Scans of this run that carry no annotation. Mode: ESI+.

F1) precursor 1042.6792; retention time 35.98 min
538.5522	216
556.5392	999
718.5678	227
880.6434	372
1024.7333	101

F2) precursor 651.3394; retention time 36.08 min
277.2244	69
295.2257	756
321.9533	351
341.3266	41
539.2798	33
595.3466	409
632.7016	34
634.2320	999

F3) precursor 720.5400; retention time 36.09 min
184.0247	999
185.0208	267
186.0175	108
336.1920	603
362.2323	53
364.2365	57
385.2502	303
702.5148	158

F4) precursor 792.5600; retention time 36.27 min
183.9522	272
605.5178	125
606.5398	164
607.5236	999
623.5048	58
651.4917	209
774.5298	94

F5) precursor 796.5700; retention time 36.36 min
184.0048	999
185.0022	216
186.0088	84
436.2593	63
459.2353	144
523.4615	42
583.5278	32
611.6075	36
655.5494	130
737.5416	39
778.5897	82
779.5378	53

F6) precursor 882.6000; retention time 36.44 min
183.9786	999
282.9140	197
283.8773	56
287.0165	32
552.3644	30
558.4926	58
596.5561	31
600.5615	50
621.6717	109
622.4800	561
623.4960	151
626.3235	30
683.6799	53
697.7305	68
702.4943	44
719.5696	32
720.7001	50
741.7665	45
742.7025	32
795.5720	81
796.6628	48
808.7843	38
822.6619	43
823.5515	74
847.6270	59
864.1461	37
864.7482	171
865.6569	42

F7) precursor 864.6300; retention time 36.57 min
520.5099	67
521.5082	126
522.5012	208
539.5180	45
540.5220	154
653.5349	37
679.5687	89
846.6035	999
847.6459	31

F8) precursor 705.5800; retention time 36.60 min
184.0291	999
185.0181	315
186.0299	135
687.5574	181

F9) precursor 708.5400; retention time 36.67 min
184.0362	999
185.0112	333
186.0219	154
350.2197	247
359.2381	75
652.4224	32
690.5419	55

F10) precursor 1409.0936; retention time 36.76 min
703.5746	656
704.5928	94
705.6369	107
706.5468	795
717.6121	34
720.5527	77
886.6372	37
887.6410	63
888.7849	117
889.6041	999
890.2689	48

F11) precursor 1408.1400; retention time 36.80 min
686.5502	32
703.5638	521
704.5734	999
705.5635	640
718.6230	63
719.5574	35
886.6421	274
887.5944	747
888.6199	632

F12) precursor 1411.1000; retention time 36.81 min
703.5591	308
704.5950	652
705.5699	382
706.5316	434
707.5339	807
708.5400	427
718.6851	43
719.5989	34
720.5482	55
721.5503	115
722.5454	48
889.5635	421
890.6200	999
891.6066	831

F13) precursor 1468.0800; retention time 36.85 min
582.5461	57
688.5497	33
703.5355	587
704.5922	568
706.5361	242
707.4761	256
708.6207	230
710.7462	31
717.6445	49
720.6395	67
721.6227	46
749.8984	37
761.6521	124
762.5433	705
764.6115	869
765.6199	796
774.4940	62
776.6963	143
778.6802	46
779.6615	73
846.8440	32
888.9149	41
889.6808	46
947.6346	727
948.6257	999
1199.8693	33
1409.0796	181

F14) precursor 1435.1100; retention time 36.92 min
703.5818	585
704.5621	36
717.5813	33
731.5602	35
732.5449	746
746.5576	89
914.8267	71
915.6085	999

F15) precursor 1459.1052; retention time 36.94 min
703.5848	489
756.5507	736
770.5826	80
939.6433	999

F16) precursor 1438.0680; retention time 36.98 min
704.5902	52
705.6859	55
706.5613	939
707.6023	41
720.5425	126
731.6411	36
732.5485	999
733.5612	79
734.5526	73
746.5662	133
889.6057	53
915.6139	63
916.6760	63
917.6346	93
918.6965	60
1379.0222	52

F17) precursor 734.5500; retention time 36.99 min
184.0177	999
185.0021	263
185.9944	113
376.2300	36

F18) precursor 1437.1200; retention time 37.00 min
686.6390	30
703.5695	380
704.5984	524
705.6042	296
706.5399	106
707.6545	119
730.6377	117
731.5787	141
732.5654	360
733.5604	706
734.5618	504
746.5331	44
747.6599	92
748.6720	37
915.5931	338
916.6211	999
917.6355	885

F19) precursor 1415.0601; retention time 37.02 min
706.5404	427
707.5485	992
708.5570	999
709.5591	457
720.6298	66
721.5829	119
722.5710	138
723.5241	67
890.6512	44
891.6528	77
892.6680	56
1356.0931	70

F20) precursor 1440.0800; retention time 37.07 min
706.5660	571
707.5549	908
708.5522	547
720.6599	86
721.5565	128
722.6453	93
732.5654	519
733.5767	999
734.5651	681
746.6045	64
747.6050	131
748.5577	116
890.6433	53
916.7218	65
917.6980	41
1381.0828	116

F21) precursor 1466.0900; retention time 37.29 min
732.5667	599
733.5536	999
734.5547	596
746.5839	71
747.5800	148
748.5858	85
760.5771	43
916.6632	68
917.6934	48
1407.0991	67

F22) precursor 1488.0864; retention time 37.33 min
706.5590	816
707.5933	88
720.6660	125
732.5854	781
746.7083	91
754.5925	31
755.7235	54
756.5618	945
770.6188	79
780.5737	57
781.5283	76
782.5973	999
783.6978	33
784.6529	44
785.6388	50
796.6572	127
889.6566	44
915.6414	33
939.5394	46
965.5447	109
966.6780	58
967.6919	42
968.6525	56
1429.0875	191

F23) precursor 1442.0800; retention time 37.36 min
706.5629	286
707.5245	668
708.5583	728
709.5535	597
710.5691	175
720.5463	35
721.6763	139
722.5477	152
723.7114	52
724.5808	53
732.6826	240
733.5515	625
734.5836	999
735.5814	715
736.5583	193
747.6346	99
748.6716	72
749.4410	52
891.4861	57
892.6779	68
917.6320	55
918.6547	82
1383.0140	178

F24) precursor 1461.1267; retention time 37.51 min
703.5681	513
728.5828	41
729.6436	52
732.5815	38
755.6354	33
757.9443	35
758.5740	688
772.6035	85
915.6993	31
941.6176	999

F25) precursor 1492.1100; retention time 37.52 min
732.5538	659
733.5366	908
734.5316	460
746.6251	103
747.5759	139
748.5929	69
758.5414	527
759.5658	999
760.5740	755
772.6433	61
773.6062	156
774.5952	113
915.6321	42
916.6815	41
917.6667	31
942.7449	35
943.7305	54
1433.1439	117

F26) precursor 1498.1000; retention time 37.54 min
706.6335	48
707.6382	39
732.5450	755
733.5402	775
734.5507	462
746.6248	63
747.5630	109
748.6421	71
764.5732	581
765.5538	999
766.5847	889
778.6443	70
779.5823	118
780.6180	109
791.6716	63
792.6333	87
916.6202	95
948.7479	42
949.7478	34
977.7501	31
978.7408	34
1439.0347	105

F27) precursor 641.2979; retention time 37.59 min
267.2228	658
339.9598	196
583.3192	34
584.3299	314
585.3615	170
624.2106	999

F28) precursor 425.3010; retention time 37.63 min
175.1174	82
203.1101	342
204.1008	40
233.1646	58
243.0677	31
257.0807	251
313.1548	197
368.2417	37
369.2427	999
397.2979	35
407.2839	46

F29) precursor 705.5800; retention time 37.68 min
184.0109	999
185.0251	285
185.9842	134
687.5826	166

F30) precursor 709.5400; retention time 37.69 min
184.0167	999
185.0088	452
186.0237	345
187.0075	46

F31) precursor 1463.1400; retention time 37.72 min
703.6450	387
704.7555	402
705.6765	283
719.6194	128
730.5098	152
731.6556	574
733.5581	298
745.5978	235
756.6685	60
758.5322	603
759.5728	999
760.6051	230
761.3320	48
774.5659	140
775.7791	193
864.0933	68
913.5399	107
915.7411	76
917.4506	88
941.4282	65
942.6718	933
943.6621	789

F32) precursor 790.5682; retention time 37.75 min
184.0110	660
524.3170	76
605.5562	999
606.2922	33
649.5074	103

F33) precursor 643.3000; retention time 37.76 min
267.2135	366
268.2109	107
269.2189	164
340.0284	50
341.9571	113
624.3212	34
626.1784	999

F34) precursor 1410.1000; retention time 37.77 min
678.5045	399
692.5555	38
703.5734	498
704.5792	601
706.5011	717
707.5184	668
717.6851	35
718.6600	33
720.5502	82
721.6163	76
732.5603	328
746.6314	48
889.5717	779
890.5831	999
915.6875	48
1351.1045	38

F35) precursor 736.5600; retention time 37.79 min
184.0138	999
185.0098	499
186.0120	553
186.9960	144
595.4538	69

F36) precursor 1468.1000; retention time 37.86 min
704.7025	31
707.5681	48
708.5237	49
709.5684	35
732.5559	276
733.5681	741
734.5776	999
735.5892	781
736.5787	287
747.5906	89
748.6225	138
749.6176	138
750.6497	59
759.7208	53
760.6057	45
761.6851	39
764.5780	47
765.5405	73
916.7283	35
917.6705	59
918.7808	62
947.7076	32
948.6210	38
1409.0625	58

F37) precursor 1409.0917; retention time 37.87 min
677.5917	32
685.6338	32
703.5919	623
706.5036	872
717.6089	34
720.6586	98
732.5892	37
889.5857	999
890.3195	49

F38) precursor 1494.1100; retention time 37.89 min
703.6075	41
732.5690	232
733.5804	745
734.5795	958
735.5496	691
736.5543	289
746.5644	30
747.6951	93
748.6522	145
749.7119	93
758.6843	228
759.5900	746
760.5679	999
761.5909	802
762.5880	403
773.7816	126
774.6908	142
775.6412	138
776.5494	42
791.5043	45
916.7041	48
917.6871	46
918.7507	57
943.6879	61
944.6617	47
973.6954	52
974.7017	59
1435.0974	145

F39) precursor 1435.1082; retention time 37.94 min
703.5746	597
717.6378	42
732.5677	764
746.5977	64
915.6122	999

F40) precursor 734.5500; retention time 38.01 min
184.0604	999
185.0530	309
186.0216	131

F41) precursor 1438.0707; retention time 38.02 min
706.5173	917
720.5326	134
732.5403	999
733.5828	33
746.5687	141
889.5684	48
915.7285	65
917.6903	31
1379.0814	67

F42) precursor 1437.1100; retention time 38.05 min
678.5969	132
679.5746	119
693.6151	32
703.6733	413
704.5237	741
705.6862	481
717.9205	43
730.6267	35
732.5623	752
733.5669	846
734.6425	378
746.6238	121
747.4526	52
748.6313	66
758.6538	60
759.7869	79
887.6410	46
915.6034	373
916.6165	999
917.6873	958

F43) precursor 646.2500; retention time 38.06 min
265.1977	79
267.2316	105
268.3126	237
269.2521	199
270.2244	129
281.2074	349
283.1982	79
308.1913	103
309.2019	180
311.3070	78
336.2104	243
341.7021	159
343.0958	63
364.2337	383
437.5264	56
503.6088	74
504.5738	192
516.9085	76
586.7934	56
589.4334	430
590.4093	224
600.9133	63
610.9646	181
627.5284	441
628.5386	999
629.4461	687
637.0865	310
637.7405	109

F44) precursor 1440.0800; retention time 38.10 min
706.5605	529
707.5409	883
708.5521	464
720.5675	52
721.6829	103
722.6375	84
732.5367	579
733.5585	999
734.5544	596
735.4871	42
746.6741	56
747.6766	68
748.6611	81
890.6115	50
891.6134	32
916.7084	36
917.6793	55
1381.0393	75

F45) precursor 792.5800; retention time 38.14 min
183.9891	999
184.9371	59
607.5376	140
651.5186	114

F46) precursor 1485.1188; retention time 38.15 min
703.5808	496
717.7032	32
732.6582	31
733.6068	36
753.5876	58
782.6036	848
796.7262	76
965.6550	999
1426.2211	31

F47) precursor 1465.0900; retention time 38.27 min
706.6393	45
707.5262	39
732.5707	984
733.5774	999
746.5792	109
747.5595	126
758.6205	44
759.6499	63
915.6337	59
916.6985	55
1406.0173	61

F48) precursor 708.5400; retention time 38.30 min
183.9929	999
184.9906	330
185.9795	132

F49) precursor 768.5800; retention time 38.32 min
184.0006	999
184.9884	269
185.9931	100
627.5432	74

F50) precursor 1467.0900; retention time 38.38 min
707.5470	51
708.5308	44
732.5421	388
733.5407	952
734.5473	999
735.5618	408
746.5497	58
747.5675	149
748.5674	143
749.5797	53
759.6553	52
760.6747	70
761.6765	34
916.6066	39
917.6462	66
918.6099	38
1407.9994	61

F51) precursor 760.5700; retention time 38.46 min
184.0168	999
185.0108	270
186.0127	100

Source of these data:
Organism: Homo sapiens
Instrument: LTQ Orbitrap Velos
Preparation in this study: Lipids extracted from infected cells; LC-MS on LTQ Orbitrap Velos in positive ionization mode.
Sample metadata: method: lipidomics, positive ionization, LTQ Orbitrap Velos; time: 72 h post-infection; strain: 2B4; treatment: icSARS-CoV delta ORF6 mutant infection; dose: MOI 5; material: cells
Dataset: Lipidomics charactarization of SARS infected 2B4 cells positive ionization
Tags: proteomics
